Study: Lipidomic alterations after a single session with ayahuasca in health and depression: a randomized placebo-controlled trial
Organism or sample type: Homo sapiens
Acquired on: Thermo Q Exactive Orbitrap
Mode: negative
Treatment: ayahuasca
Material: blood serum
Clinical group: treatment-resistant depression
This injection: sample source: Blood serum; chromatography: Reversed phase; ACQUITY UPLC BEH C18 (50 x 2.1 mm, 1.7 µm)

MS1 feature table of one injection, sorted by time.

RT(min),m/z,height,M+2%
4.19,283.1915,7.6e4,-
4.19,117.0558,6.9e4,-
4.20,125.9001,1.4e5,-
4.20,165.0408,9.6e4,-
4.20,483.2622,7.7e4,-
4.20,353.9291,7.4e4,-
4.20,517.0035,7.1e4,-
4.20,285.2072,6.8e4,-
4.22,216.9888,1.5e5,-
4.22,352.8569,8.1e4,-
4.22,171.0663,7.3e4,-
4.22,141.0260,7.3e4,-
4.23,212.8347,7.0e4,-
4.24,467.3119,2.9e5,-
4.24,572.8048,1.1e5,-
4.24,548.2578,8.1e4,-
4.24,229.1442,7.5e4,-
4.24,186.1136,6.7e4,-
4.25,168.0302,1.1e5,-
4.25,375.1659,8.5e4,-
4.25,136.9360,7.8e4,-
4.27,146.9611,1.2e5,-
4.27,331.2642,9.0e4,-
4.27,256.9580,8.2e4,-
4.27,100.9337,7.3e4,-
4.28,141.0112,2.8e5,-
4.28,241.1808,1.3e5,-
4.28,355.0106,1.2e5,-
4.28,214.9685,9.3e4,-
4.28,396.1460,7.9e4,-
4.28,217.0200,7.3e4,-
4.28,452.8736,7.1e4,-
4.28,371.1704,6.9e4,-
4.29,216.9195,1.5e5,-
4.29,140.9722,1.4e5,-
4.29,217.0174,1.2e5,-
4.29,376.9436,8.1e4,-
4.31,439.2374,1.8e5,-
4.31,257.1029,7.6e4,-
4.31,255.1236,7.0e4,-
